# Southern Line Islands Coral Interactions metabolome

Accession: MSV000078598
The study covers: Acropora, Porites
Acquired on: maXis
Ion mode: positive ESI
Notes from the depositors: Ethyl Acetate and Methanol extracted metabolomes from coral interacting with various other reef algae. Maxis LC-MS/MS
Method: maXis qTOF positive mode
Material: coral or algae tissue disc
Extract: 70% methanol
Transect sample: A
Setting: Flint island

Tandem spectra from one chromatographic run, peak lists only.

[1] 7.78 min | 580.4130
577.323,16
520.299,14
469.328,14
463.195,14
447.676,16
363.294,20
307.151,14
272.172,17
254.072,21
227.096,14
200.118,15
186.130,15
174.113,100
147.086,15

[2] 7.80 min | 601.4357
599.429,100
564.347,80
517.788,90
505.356,85
459.510,85
447.326,80
419.353,85
375.308,92
361.282,85
235.162,90
173.104,83
167.090,92
157.104,90
117.091,78

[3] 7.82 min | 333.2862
331.202,4
291.760,4
287.223,4
237.052,4
225.128,5
224.207,4
224.128,100
208.099,4
195.089,11
152.106,5
150.089,8
136.111,8
109.100,5
95.084,3

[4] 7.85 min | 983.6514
655.343,11
654.349,34
653.950,8
653.346,100
507.837,9
452.366,8
359.255,13
355.230,10
354.268,18
353.264,85
352.183,11
351.218,8
350.270,8
333.197,9

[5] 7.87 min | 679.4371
677.483,100
677.420,64
677.381,84
627.417,62
511.171,60
442.180,62
433.190,58
383.229,63
373.208,56
353.266,75
351.187,67
348.196,59
282.279,56
220.146,64

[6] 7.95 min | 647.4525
403.326,6
364.264,6
363.290,6
362.207,9
361.203,28
344.197,30
343.195,100
335.115,7
328.224,12
327.217,9
321.295,6
302.017,7
185.135,6
183.105,6

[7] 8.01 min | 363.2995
355.213,29
295.190,33
281.183,29
194.162,26
194.002,28
180.143,67
179.142,100
177.134,28
154.076,26
151.008,25
149.143,28
135.075,28
123.081,80
101.947,26

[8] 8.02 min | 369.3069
361.285,53
351.156,53
350.167,65
347.257,53
343.193,54
329.210,63
327.218,100
275.158,57
245.040,54
239.131,57
178.152,53
162.095,61
152.035,57
105.070,90

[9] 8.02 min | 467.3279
353.265,36
319.207,35
297.259,36
295.318,45
292.155,35
291.132,35
225.049,40
223.136,35
197.027,50
181.127,35
165.090,78
154.969,35
140.993,100
97.105,40

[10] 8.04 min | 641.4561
639.413,82
487.164,79
465.803,81
460.684,100
421.248,81
403.310,95
352.319,81
343.213,91
332.226,97
305.253,82
281.246,79
279.161,86
255.152,79
215.140,82

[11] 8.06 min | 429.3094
361.224,75
343.187,94
327.207,63
304.099,100
284.708,68
271.177,64
223.129,79
165.132,64
159.081,67
141.054,66
138.134,62
137.097,70
132.093,63
119.085,62

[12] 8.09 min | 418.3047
416.293,9
401.305,12
361.237,12
349.205,19
343.193,13
309.130,26
306.167,19
201.126,9
171.068,41
154.060,9
153.053,100
142.994,10
125.060,13
97.030,10

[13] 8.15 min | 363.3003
307.221,24
193.157,16
191.145,10
180.146,11
179.143,100
147.113,11
137.099,11
124.118,8
124.083,10
123.080,41
121.098,10
112.085,8
109.060,13
105.070,14

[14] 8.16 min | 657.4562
654.356,9
527.299,28
489.246,9
472.233,12
471.234,38
434.191,10
433.183,26
416.176,20
415.174,62
379.250,16
324.187,40
323.184,100
268.128,15
267.122,95

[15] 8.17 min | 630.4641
563.358,49
560.406,54
505.339,43
421.265,36
377.325,49
321.183,39
320.235,38
277.189,41
273.697,54
273.184,100
245.179,41
186.121,64
175.130,80
166.093,42

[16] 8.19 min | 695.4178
425.258,41
421.258,56
418.283,42
405.267,47
381.186,55
376.313,64
369.213,100
316.163,39
288.926,42
286.306,41
220.137,44
203.184,55
167.077,41
155.004,40

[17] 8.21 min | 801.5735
553.243,5
424.261,6
423.358,5
423.264,6
422.259,25
421.254,100
419.252,3
404.282,8
403.281,14
385.266,4
379.672,3
361.240,4
184.073,4
181.164,3

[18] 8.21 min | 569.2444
505.345,72
504.354,73
387.252,61
336.230,67
325.230,72
280.172,63
280.143,100
262.149,58
248.133,58
234.146,62
209.015,72
207.055,60
205.083,61
135.116,67

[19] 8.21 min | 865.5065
862.511,11
860.250,9
557.441,13
555.273,16
555.265,13
554.358,10
554.257,40
553.257,100
509.304,9
486.338,9
483.235,10
421.304,10
376.263,9
305.089,9

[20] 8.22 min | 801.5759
553.267,5
498.297,5
489.266,4
425.272,4
423.263,6
422.259,23
421.254,100
419.296,6
404.286,13
403.282,23
345.205,5
305.173,4
233.803,5
133.086,5

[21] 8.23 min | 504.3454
457.273,32
443.307,37
412.281,32
392.215,40
389.253,54
249.195,32
236.126,100
220.140,33
179.073,44
177.083,34
109.061,35
106.062,35
95.084,31
92.109,36

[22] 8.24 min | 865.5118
727.501,13
726.476,13
555.267,43
554.265,45
553.256,100
517.335,45
516.323,22
468.367,15
451.359,13
404.288,13
371.162,13
325.159,13
288.925,20
239.076,13

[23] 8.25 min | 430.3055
373.309,55
371.212,58
358.142,64
345.212,54
319.175,64
318.166,100
311.292,59
240.019,63
206.120,53
175.024,51
141.093,62
112.991,55
112.913,73
109.103,67

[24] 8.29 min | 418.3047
379.229,60
306.167,96
304.151,61
303.162,62
288.201,57
203.110,100
193.049,62
191.950,57
183.047,56
171.070,62
153.056,90
125.062,56
120.842,59
59.915,58

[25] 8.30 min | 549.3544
546.369,50
489.316,85
437.210,100
417.286,44
378.231,62
377.196,72
317.215,53
277.155,43
276.157,59
235.128,86
226.891,41
191.060,41
189.054,43
179.072,61

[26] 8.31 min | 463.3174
461.360,100
461.316,97
392.262,66
374.285,66
361.182,68
347.226,81
321.144,69
263.110,69
261.186,65
213.188,66
179.118,63
177.125,66
166.075,63
140.995,78

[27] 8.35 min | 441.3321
439.512,29
401.228,46
237.121,29
233.227,32
207.197,32
181.047,100
158.088,30
153.056,50
137.062,47
125.059,30
123.042,32
110.102,32
109.064,76
107.086,31

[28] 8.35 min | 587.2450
585.391,38
530.343,29
511.213,30
483.214,30
422.250,32
421.257,100
347.144,26
298.154,39
278.140,29
267.144,24
262.147,42
260.130,24
244.133,23
235.131,24

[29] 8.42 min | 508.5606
506.351,50
470.216,46
452.129,59
394.216,51
360.333,65
350.204,49
346.226,47
299.163,59
262.146,49
251.184,54
248.131,100
221.112,46
164.157,58
130.048,46

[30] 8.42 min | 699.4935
699.483,100
697.429,47
697.415,46
640.894,43
617.362,41
443.264,38
435.372,36
431.291,48
410.222,37
371.218,51
327.194,35
273.183,92
204.246,38
186.126,43

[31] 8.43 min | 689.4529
633.418,63
630.402,61
629.413,48
626.455,43
608.445,40
607.430,100
509.498,44
389.284,40
305.138,44
302.980,42
235.098,43
233.172,66
221.178,40
157.105,42

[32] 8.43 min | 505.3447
503.337,90
502.401,62
494.032,60
444.298,62
326.341,56
293.118,58
273.036,59
254.139,86
237.110,73
234.116,61
210.122,61
177.089,100
165.066,56
111.086,67

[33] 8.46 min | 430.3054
373.235,23
355.261,17
319.175,21
318.164,100
305.169,20
293.094,19
283.279,17
244.095,23
232.183,17
203.113,23
201.833,17
187.108,18
173.002,16
109.105,22

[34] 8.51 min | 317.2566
216.101,29
187.145,31
173.131,32
168.095,31
164.055,34
163.111,34
162.131,31
142.997,31
135.114,35
133.104,100
131.088,29
121.100,48
119.082,92
91.055,45

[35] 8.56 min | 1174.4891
1047.476,3
763.372,3
680.537,4
667.202,3
626.384,3
589.237,16
589.118,3
588.230,42
587.565,4
587.228,100
575.379,3
535.209,3
391.293,4
366.322,3

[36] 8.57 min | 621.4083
619.426,50
619.381,35
619.261,100
618.420,35
587.224,36
563.349,40
409.262,39
366.243,32
345.234,29
274.145,34
272.168,30
206.127,32
193.090,30
129.863,28

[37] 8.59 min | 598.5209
596.490,60
595.260,37
435.222,34
418.230,48
416.335,32
402.395,34
391.238,37
283.198,100
274.145,71
266.183,33
259.117,57
255.168,32
144.106,32
132.110,37

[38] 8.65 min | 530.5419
476.304,67
472.308,72
443.390,95
397.257,69
349.158,80
344.086,78
343.226,83
329.158,75
317.116,73
296.186,70
265.171,100
247.097,69
219.093,69
142.094,73

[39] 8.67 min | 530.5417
530.543,100
527.411,92
497.307,56
464.228,59
334.164,63
299.150,72
287.317,62
277.186,69
260.158,58
226.077,58
209.050,55
200.143,56
180.102,65
146.980,60

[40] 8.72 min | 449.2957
389.224,86
389.177,89
347.215,100
341.311,91
337.171,79
277.185,81
257.126,79
249.901,81
233.188,89
188.152,93
169.027,81
151.142,89
123.117,89
121.107,91

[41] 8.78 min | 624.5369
621.411,92
568.428,50
487.045,58
305.152,42
302.136,46
293.152,45
274.148,68
255.153,44
223.156,65
207.174,100
200.083,42
197.116,45
185.140,42
165.163,46

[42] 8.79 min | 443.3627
441.356,100
394.196,23
287.229,27
277.229,24
266.219,26
237.147,24
223.136,28
222.910,27
209.087,28
189.164,25
189.052,23
177.160,26
107.050,49
103.054,29

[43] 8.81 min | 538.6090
536.344,25
535.363,29
520.584,28
496.263,24
495.266,100
477.324,21
441.279,21
423.204,21
421.260,21
282.319,50
248.125,30
222.904,21
213.071,26
175.155,21

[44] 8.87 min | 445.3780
443.344,100
422.945,55
389.269,56
361.282,46
358.288,51
355.326,47
319.225,48
270.094,48
249.129,49
206.906,46
165.092,44
142.938,68
141.058,88
135.059,52

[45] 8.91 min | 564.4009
561.442,62
505.372,47
504.363,76
503.343,68
482.387,100
452.264,64
451.262,41
391.199,65
370.260,41
291.193,42
226.949,49
158.965,84
156.066,66
154.091,40

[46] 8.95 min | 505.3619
503.447,83
503.409,78
503.377,70
503.337,100
500.952,50
492.166,50
350.218,55
279.091,61
264.167,45
256.262,48
250.922,51
219.214,51
197.172,49
63.063,53

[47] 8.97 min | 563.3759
561.443,52
561.400,74
560.382,60
503.332,84
493.298,40
451.227,32
449.267,33
440.326,32
391.210,31
332.197,39
220.932,39
197.081,77
194.964,30
179.067,100

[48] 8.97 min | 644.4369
642.440,56
587.406,100
586.415,64
584.389,54
539.384,51
530.516,57
341.169,65
322.146,79
301.140,76
267.084,62
263.100,51
256.135,77
223.093,92
113.936,58

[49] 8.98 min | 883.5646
641.578,44
548.211,46
483.147,51
474.102,55
473.111,79
464.303,56
463.296,100
430.141,45
376.351,59
359.268,49
269.178,41
195.086,41
186.118,50
163.158,61

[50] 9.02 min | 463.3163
461.359,58
461.291,52
365.299,51
351.180,100
350.267,49
333.273,43
281.186,44
253.188,51
239.048,48
222.110,51
189.107,43
127.938,48
123.043,44
121.059,43

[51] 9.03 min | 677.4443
675.498,82
675.441,98
674.468,55
617.390,74
505.286,100
477.310,71
364.288,57
335.187,55
294.941,53
250.151,66
226.966,69
158.961,53
144.082,71
119.083,51

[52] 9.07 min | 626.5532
560.388,46
486.478,57
463.299,61
298.161,45
284.192,57
283.188,100
281.131,63
280.151,75
267.269,66
266.137,45
262.139,47
248.126,78
234.147,72
161.132,59

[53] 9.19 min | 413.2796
241.101,40
235.210,42
225.150,52
211.025,39
191.101,50
189.090,100
179.179,45
175.112,40
172.112,39
151.086,56
141.089,41
135.114,41
112.999,43
104.105,45

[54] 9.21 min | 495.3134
493.229,62
492.327,66
454.152,67
265.147,78
226.955,100
215.159,71
215.095,63
208.172,71
193.095,71
172.117,71
165.165,70
158.965,84
153.054,67
111.116,70

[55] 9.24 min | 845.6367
508.541,20
495.323,9
479.337,15
478.321,20
477.314,100
476.368,8
475.357,23
475.225,9
474.354,74
413.266,7
392.281,9
391.282,17
329.284,7
251.155,7

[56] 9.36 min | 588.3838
588.378,100
586.458,69
531.303,49
528.426,53
504.192,48
360.310,49
360.218,48
319.146,51
293.175,48
266.157,55
251.125,71
251.086,94
135.121,54
109.099,54

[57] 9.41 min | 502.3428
500.507,68
500.307,56
489.327,60
457.278,100
445.317,64
415.385,59
388.291,63
375.316,64
270.886,57
238.107,53
227.960,60
226.960,53
165.095,68
147.122,69

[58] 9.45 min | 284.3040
266.284,100
238.262,34
224.234,35
224.141,34
211.135,38
198.221,34
162.131,34
110.102,71
109.100,38
98.114,34
98.098,62
97.097,39
95.083,60
91.054,34

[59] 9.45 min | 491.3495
489.392,57
489.358,100
489.309,67
488.370,54
457.375,35
433.182,38
379.285,43
379.205,50
361.247,46
280.863,36
252.875,36
207.204,34
207.066,34
189.060,40

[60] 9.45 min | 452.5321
432.296,79
365.306,100
337.834,78
289.216,91
265.148,74
238.003,81
213.104,69
209.073,71
181.089,81
179.102,85
170.025,69
163.113,74
133.107,88
123.122,78

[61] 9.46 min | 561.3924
559.434,51
558.441,100
535.532,32
449.238,67
415.289,31
305.896,35
237.111,48
226.950,35
209.975,31
207.109,36
153.087,37
123.045,31
83.956,30
59.955,39

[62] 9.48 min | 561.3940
561.387,100
559.441,80
559.394,59
559.333,50
557.421,41
436.359,43
435.329,48
411.350,57
235.129,43
228.982,46
225.108,65
223.132,48
161.098,39
153.010,42

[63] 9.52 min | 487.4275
485.396,100
485.324,45
448.336,38
429.238,43
421.251,66
373.219,48
361.247,44
329.176,47
319.137,57
267.151,38
247.250,38
165.094,48
123.111,39
105.084,42

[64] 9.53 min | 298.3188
265.158,30
226.160,37
150.133,41
149.133,33
137.092,45
135.156,62
135.082,30
123.117,57
121.098,59
115.112,41
111.046,55
109.065,36
97.102,100
95.095,39

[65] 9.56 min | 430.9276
429.302,100
375.241,48
276.166,48
255.146,47
248.159,49
235.104,61
229.076,51
227.954,53
177.126,47
161.096,55
158.964,86
154.076,63
137.134,57
135.001,48

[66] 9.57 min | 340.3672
338.338,75
322.311,85
273.121,98
223.073,96
214.151,92
203.056,85
200.193,87
184.112,98
121.098,96
116.109,92
114.085,89
109.098,100
97.099,85
53.002,81

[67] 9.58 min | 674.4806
672.523,56
672.482,54
672.445,89
671.484,45
615.435,43
575.431,52
548.491,48
504.408,63
391.317,44
335.224,56
294.129,100
267.164,43
239.096,62
121.105,52

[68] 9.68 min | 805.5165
805.511,94
803.584,17
801.659,26
676.364,19
581.238,29
564.223,18
563.224,30
546.452,17
528.294,19
527.301,84
473.241,24
472.243,27
471.238,76
415.177,100

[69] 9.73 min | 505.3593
503.426,67
503.360,59
503.343,72
503.283,100
502.388,40
447.276,61
447.246,39
443.272,41
395.247,48
394.226,90
393.221,73
371.159,56
337.206,46
321.109,40

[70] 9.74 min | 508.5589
506.331,90
505.350,93
419.252,60
395.274,54
395.238,100
295.152,51
284.297,52
256.254,60
230.929,52
219.175,55
184.171,54
139.113,65
117.052,51
98.066,67

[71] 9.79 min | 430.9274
429.353,46
412.750,39
387.292,39
371.288,38
321.127,38
293.146,42
271.148,39
259.158,42
235.183,45
209.079,41
205.083,42
186.075,46
158.962,100
90.980,43

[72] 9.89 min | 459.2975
459.295,42
457.406,100
457.328,23
457.264,29
373.346,36
348.139,23
317.227,40
294.209,24
254.863,26
235.095,23
201.087,28
191.010,40
157.067,29
134.985,25

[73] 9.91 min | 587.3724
585.475,38
585.364,18
581.535,12
554.503,10
520.367,39
519.365,100
475.297,11
449.239,15
407.254,11
401.234,13
273.079,11
235.135,10
191.041,13
131.075,11

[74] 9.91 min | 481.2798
479.531,25
478.534,35
452.294,21
450.241,64
449.239,100
323.152,15
289.294,17
289.162,17
196.999,17
181.087,15
156.961,39
155.956,16
137.137,18
123.124,15

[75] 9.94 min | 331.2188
329.195,100
287.807,66
271.152,44
226.119,44
192.116,46
190.118,39
189.115,39
158.102,43
133.089,40
123.076,56
122.102,66
119.083,72
117.993,41
95.082,41

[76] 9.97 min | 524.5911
522.600,91
521.375,39
521.335,56
506.563,56
453.976,40
442.770,40
296.324,38
287.304,52
282.317,60
277.103,41
268.301,100
184.896,38
165.102,41
135.121,48

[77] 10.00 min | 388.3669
385.266,62
370.238,75
325.349,81
319.221,65
318.207,100
315.155,69
313.194,65
287.135,63
249.107,72
211.127,74
194.115,63
124.116,65
109.111,74
108.080,68

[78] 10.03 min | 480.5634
478.532,38
477.310,61
451.307,22
450.242,32
449.241,100
343.221,22
242.283,36
195.106,22
177.176,22
165.078,25
156.963,21
119.087,24
116.072,20
109.104,31

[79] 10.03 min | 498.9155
496.822,62
496.541,30
458.800,25
441.340,28
375.309,24
313.161,37
309.204,24
275.128,26
233.236,25
226.950,78
181.051,25
158.964,100
116.053,25
109.073,25

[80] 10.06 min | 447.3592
445.359,35
445.338,31
445.262,35
359.274,23
307.754,24
293.144,20
205.125,24
195.103,20
179.067,21
158.976,20
150.029,25
149.023,100
109.100,20
107.968,27

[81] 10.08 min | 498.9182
497.417,34
497.338,14
497.248,10
496.546,14
496.326,32
495.837,9
227.959,9
226.949,100
226.121,9
215.124,9
212.145,10
181.048,9
158.963,35
151.037,9

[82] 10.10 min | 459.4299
457.336,95
457.266,75
415.359,100
403.285,72
389.256,72
367.311,84
341.240,72
291.236,79
233.187,72
213.115,79
193.091,75
189.092,74
172.133,75
134.982,80

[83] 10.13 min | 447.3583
445.367,76
445.325,99
445.258,84
444.333,61
415.994,50
360.294,53
359.281,76
315.158,53
285.151,50
193.085,63
185.113,56
158.958,59
149.025,100
95.006,56

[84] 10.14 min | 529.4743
527.441,100
505.295,21
461.349,28
428.714,21
418.062,21
363.284,20
345.279,25
332.234,23
319.181,33
304.974,23
209.078,22
173.083,22
120.080,22
109.100,24

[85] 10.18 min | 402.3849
345.231,15
344.200,15
337.190,14
313.233,15
261.138,17
188.981,18
151.093,13
150.090,100
145.013,15
135.123,13
129.848,13
125.098,14
119.084,15
107.086,16

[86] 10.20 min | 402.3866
359.160,20
346.150,28
316.225,21
313.209,20
291.231,21
255.156,24
221.118,29
219.141,25
191.072,23
150.092,100
137.098,21
132.101,20
126.100,21
105.068,22

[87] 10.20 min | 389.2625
387.348,70
387.246,89
387.188,93
373.336,78
372.222,78
331.199,76
322.238,72
305.205,76
300.754,70
293.300,83
287.159,80
263.150,68
184.891,89
151.072,100

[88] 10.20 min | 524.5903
522.592,100
522.511,43
521.379,44
489.470,49
482.288,37
342.888,33
321.210,34
282.313,41
256.268,34
254.287,47
165.092,36
153.166,55
127.148,35
125.131,39

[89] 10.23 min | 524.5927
522.596,100
522.350,39
521.323,35
506.560,54
506.420,28
487.173,29
483.343,32
282.322,36
268.295,40
254.282,43
221.190,36
191.173,26
167.185,27
165.090,28

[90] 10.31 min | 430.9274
429.324,30
371.192,22
363.249,22
331.219,22
295.111,21
205.126,53
193.124,20
165.093,33
158.965,100
149.093,22
139.100,24
125.095,20
105.076,21
98.023,22

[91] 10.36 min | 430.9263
429.363,13
429.318,18
429.286,38
429.250,19
362.270,15
359.219,12
309.283,13
287.181,14
277.169,12
233.122,14
226.952,71
220.152,13
158.964,100
121.101,14
